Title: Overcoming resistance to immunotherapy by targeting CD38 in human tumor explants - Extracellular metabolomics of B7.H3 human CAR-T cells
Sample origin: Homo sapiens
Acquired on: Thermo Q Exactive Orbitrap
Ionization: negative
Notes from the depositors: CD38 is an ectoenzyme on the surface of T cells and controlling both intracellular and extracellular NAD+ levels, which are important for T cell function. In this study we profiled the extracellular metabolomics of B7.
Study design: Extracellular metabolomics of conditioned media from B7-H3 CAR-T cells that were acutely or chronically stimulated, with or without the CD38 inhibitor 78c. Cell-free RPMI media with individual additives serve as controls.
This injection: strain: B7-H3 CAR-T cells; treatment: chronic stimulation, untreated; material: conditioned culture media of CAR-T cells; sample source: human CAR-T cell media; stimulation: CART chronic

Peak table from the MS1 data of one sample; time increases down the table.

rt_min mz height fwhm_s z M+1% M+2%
6.15 219.077 5.1e5 39 - - -
6.17 187.109 5.8e5 18 - - -
6.17 190.035 3.9e5 13 - - -
6.17 274.061 3.1e5 9 - - -
6.17 140.035 2.9e5 14 - - -
6.17 489.585 2.7e5 10 - - -
6.19 149.047 9.2e5 6 - - -
6.19 190.049 4.4e5 30 - - -
6.19 177.040 3.6e5 28 - - -
6.19 187.072 3.2e5 26 - - -
6.19 275.088 3.1e5 10 - - -
6.21 187.032 2.5e6 16 - - -
6.21 188.048 1.4e6 33 - - -
6.21 186.036 6.8e5 11 - - -
6.21 135.031 3.5e5 20 - - -
6.21 309.026 3.4e5 29 - - -
6.21 230.085 2.8e5 32 - - -
6.21 265.056 2.7e5 11 - - -
6.23 89.021 2.7e6 14 - - -
6.23 364.052 9.3e5 28 - - -
6.23 187.025 4.1e5 40 - - -
6.23 90.030 3.1e5 14 - - -
6.25 204.079 3.2e5 17 - - -
6.25 307.067 2.8e5 22 - - -
6.27 298.989 2.6e6 5 - - -
6.27 293.033 1.9e6 7 - - -
6.27 225.064 1.7e6 16 - - -
6.27 116.050 1.1e6 18 - - -
6.27 288.040 1.0e6 17 - - -
6.27 222.011 7.6e5 32 - - -
6.27 232.924 7.3e5 7 - - -
6.27 148.991 5.1e5 8 - - -
6.27 151.051 3.6e5 20 - - -
6.27 172.018 3.3e5 33 - - -
6.27 925.719 3.1e5 24 - - -
6.27 149.994 2.8e5 57 - - -
6.29 354.107 1.0e6 20 1 22 -
6.29 429.154 5.4e5 13 - - -
6.29 142.066 5.1e5 16 - - -
6.29 141.019 3.2e5 21 - - -
